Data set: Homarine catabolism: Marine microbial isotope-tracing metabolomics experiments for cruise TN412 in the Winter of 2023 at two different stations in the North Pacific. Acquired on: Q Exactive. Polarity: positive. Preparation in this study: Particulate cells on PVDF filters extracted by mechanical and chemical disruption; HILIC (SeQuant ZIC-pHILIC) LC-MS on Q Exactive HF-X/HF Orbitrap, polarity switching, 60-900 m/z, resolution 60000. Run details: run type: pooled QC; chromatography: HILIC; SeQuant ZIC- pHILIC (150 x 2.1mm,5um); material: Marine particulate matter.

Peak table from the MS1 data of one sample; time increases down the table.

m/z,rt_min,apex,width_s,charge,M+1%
112.087,1.68,7.3e4,36,-,-
424.218,1.68,6.4e4,14,-,-
140.011,1.68,6.2e4,8,-,-
520.333,1.68,5.8e4,20,-,-
270.191,1.68,5.0e4,12,-,-
368.243,1.68,4.6e4,22,-,-
334.296,1.68,4.1e4,18,-,-
116.017,1.68,3.8e4,124,-,-
169.122,1.68,3.8e4,39,-,-
396.238,1.68,3.7e4,35,-,-
356.192,1.68,3.6e4,7,-,-
448.270,1.68,3.5e4,13,-,-
354.228,1.68,3.4e4,20,-,-
478.265,1.68,3.3e4,13,-,-
566.318,1.68,3.1e4,10,-,-
125.091,1.68,3.1e4,9,-,-
104.037,1.68,2.6e4,19,-,-
183.117,1.68,2.5e4,9,-,-
285.181,1.68,2.5e4,12,-,-
112.062,1.68,2.5e4,7,-,-
218.139,1.68,2.4e4,8,-,-
372.223,1.70,1.1e5,10,-,-
216.196,1.70,9.9e4,11,-,-
253.144,1.70,7.1e4,12,-,-
416.249,1.70,5.2e4,12,-,-
286.202,1.70,4.9e4,16,-,-
366.176,1.70,4.9e4,7,-,-
682.329,1.70,4.9e4,20,-,-
524.271,1.70,4.3e4,22,-,-
113.060,1.70,4.1e4,25,-,-
125.096,1.70,3.0e4,18,-,-
564.359,1.70,3.0e4,15,-,-
246.170,1.72,6.2e4,10,-,-
119.086,1.72,5.5e4,24,-,-
378.264,1.72,5.5e4,24,-,-
107.086,1.72,5.4e4,20,-,-
199.170,1.72,4.7e4,33,-,-
223.097,1.72,4.0e4,54,-,-
468.213,1.72,3.6e4,8,-,-
508.328,1.72,3.5e4,11,-,-
300.166,1.72,3.3e4,6,-,-
507.263,1.72,3.1e4,9,-,-
260.222,1.72,3.0e4,13,-,-
358.245,1.72,2.9e4,6,-,-
195.138,1.72,2.8e4,26,-,-
296.171,1.72,2.5e4,7,-,-
149.117,1.73,9.7e4,10,-,-
183.102,1.73,6.4e4,8,-,-
155.107,1.73,5.6e4,11,-,-
366.227,1.73,4.7e4,26,-,-
288.217,1.73,3.8e4,14,-,-
200.165,1.73,3.2e4,11,-,-
87.056,1.73,2.7e4,6,-,-
288.254,1.75,2.0e5,22,1,22
476.307,1.75,1.3e5,15,-,-
326.197,1.75,1.1e5,15,-,-
312.181,1.75,9.5e4,13,-,-
281.139,1.75,7.8e4,9,-,-
133.086,1.75,7.7e4,13,-,-
464.250,1.75,7.1e4,14,-,-
283.139,1.75,5.8e4,9,-,-
292.176,1.75,4.9e4,8,-,-
478.229,1.75,4.5e4,14,-,-
311.170,1.75,4.5e4,7,-,-
412.269,1.75,3.8e4,16,-,-
135.081,1.75,3.8e4,24,-,-
272.222,1.75,3.7e4,23,-,-
228.007,1.75,3.4e4,7,-,-
159.117,1.75,3.3e4,10,-,-
251.055,1.75,2.8e4,9,-,-
370.259,1.75,2.7e4,28,-,-
225.149,1.75,2.7e4,9,-,-
246.243,1.76,2.0e5,23,1,22
193.144,1.76,1.5e5,9,-,-
121.065,1.76,1.5e5,13,-,-
238.202,1.76,1.4e5,7,-,-
506.260,1.76,1.3e5,12,-,-
194.154,1.76,6.1e4,13,-,-
209.139,1.76,5.1e4,7,-,-
371.183,1.76,4.8e4,14,-,-
103.087,1.76,4.3e4,54,-,-
279.160,1.76,4.2e4,53,-,-
122.097,1.76,4.2e4,70,-,-
144.139,1.76,4.1e4,9,-,-
200.894,1.76,4.0e4,32,-,-
380.207,1.76,3.8e4,7,-,-
177.128,1.76,3.5e4,8,-,-
318.158,1.76,3.3e4,7,-,-
234.186,1.76,3.3e4,25,-,-
306.859,1.76,3.1e4,14,-,-
332.207,1.76,3.0e4,13,-,-
217.191,1.76,3.0e4,6,-,-
466.229,1.76,2.5e4,12,-,-
213.160,1.76,2.4e4,10,-,-
432.281,1.78,2.3e5,15,-,-
363.216,1.78,9.9e4,7,-,-
172.133,1.78,8.2e4,15,-,-
267.123,1.78,6.1e4,11,-,-
274.202,1.78,5.7e4,27,-,-
112.421,1.78,5.1e4,34,-,-
186.149,1.78,4.7e4,11,-,-
262.238,1.78,4.5e4,32,-,-
225.112,1.78,4.1e4,13,-,-
239.128,1.78,4.0e4,21,-,-
302.197,1.78,3.9e4,8,-,-
284.187,1.78,3.8e4,21,-,-
304.176,1.78,3.3e4,19,-,-
496.242,1.78,3.2e4,7,-,-
406.208,1.78,3.2e4,9,-,-
199.181,1.78,3.1e4,6,-,-
332.186,1.78,3.1e4,11,-,-
97.992,1.78,3.0e4,14,-,-
376.306,1.78,2.9e4,19,-,-
139.988,1.78,2.9e4,23,-,-
198.149,1.78,2.9e4,7,-,-
302.269,1.78,2.7e4,5,-,-
412.233,1.78,2.5e4,8,-,-
328.197,1.79,1.7e5,10,1,16
184.170,1.79,1.3e5,13,-,-
156.139,1.79,1.1e5,10,-,-
109.102,1.79,8.0e4,15,-,-
111.805,1.79,5.3e4,41,-,-
314.218,1.79,4.2e4,13,-,-
291.144,1.79,4.2e4,8,-,-
294.155,1.79,4.1e4,12,-,-
436.218,1.79,3.6e4,21,-,-
328.212,1.79,3.6e4,23,-,-
217.089,1.79,3.3e4,15,-,-
329.280,1.79,3.2e4,19,-,-
598.307,1.79,3.0e4,10,-,-
239.113,1.79,2.9e4,7,-,-
357.968,1.79,2.6e4,8,-,-
321.155,1.81,1.4e5,8,-,-
221.672,1.81,6.3e4,23,-,-
270.170,1.81,5.8e4,9,-,-
343.137,1.81,5.7e4,8,-,-
210.170,1.81,5.1e4,11,-,-
480.244,1.81,4.9e4,15,-,-
354.213,1.81,4.7e4,28,-,-
477.310,1.81,4.0e4,15,-,-
372.260,1.81,3.8e4,9,-,-
370.222,1.81,3.5e4,21,-,-
398.254,1.81,3.1e4,7,-,-
330.228,1.81,3.1e4,22,-,-
114.112,1.81,3.0e4,14,-,-
358.201,1.81,2.9e4,14,-,-
119.050,1.81,2.8e4,9,-,-
153.128,1.81,2.6e4,16,-,-
235.081,1.81,2.5e4,9,-,-
135.102,1.82,1.1e5,7,-,-
308.170,1.82,1.1e5,7,-,-
418.207,1.82,7.5e4,12,-,-
91.042,1.82,3.9e4,39,-,-
195.088,1.82,3.9e4,25,-,-
114.128,1.82,3.7e4,66,-,-
230.140,1.82,3.6e4,30,-,-
117.091,1.82,3.5e4,11,-,-
290.885,1.82,3.2e4,7,-,-
290.233,1.82,2.6e4,10,-,-
195.123,1.84,1.1e5,11,-,-
171.138,1.84,9.7e4,12,-,-
336.202,1.84,6.9e4,9,-,-
212.165,1.84,3.9e4,19,-,-
424.185,1.84,3.5e4,5,-,-
252.049,1.84,2.9e4,17,-,-
159.031,1.84,2.6e4,11,-,-
303.144,1.84,2.4e4,7,-,-
312.202,1.86,2.4e5,8,1,15
117.055,1.86,1.6e5,8,-,-
215.176,1.86,4.7e4,8,-,-
219.215,1.86,4.6e4,16,-,-
253.165,1.86,4.0e4,16,-,-
524.234,1.86,3.8e4,15,-,-
371.228,1.86,3.5e4,10,-,-
234.207,1.86,2.4e4,7,-,-
422.239,1.87,1.8e5,11,1,27
552.266,1.87,8.6e4,16,1,26
358.259,1.87,8.3e4,12,-,-
494.260,1.87,5.2e4,15,-,-
420.223,1.87,4.8e4,44,1,45
394.208,1.87,4.8e4,23,-,-
326.181,1.87,3.8e4,15,-,-
295.157,1.87,3.7e4,7,-,-
390.176,1.87,3.1e4,6,-,-
131.086,1.87,2.8e4,26,-,-
327.202,1.89,9.2e4,13,-,-
466.281,1.89,5.7e4,19,-,-
350.196,1.89,5.2e4,9,-,-
153.139,1.89,4.1e4,50,-,-
295.191,1.89,4.0e4,9,-,-
101.060,1.89,2.7e4,4,-,-
314.197,1.90,1.2e5,15,-,-
532.297,1.90,5.4e4,13,-,-
248.222,1.90,4.1e4,15,-,-
158.118,1.90,4.1e4,14,-,-
200.128,1.90,2.9e4,14,-,-
708.512,1.90,2.6e4,7,-,-
151.112,1.90,2.5e4,8,-,-
318.264,1.90,2.5e4,15,-,-
328.233,1.92,6.2e4,10,-,-
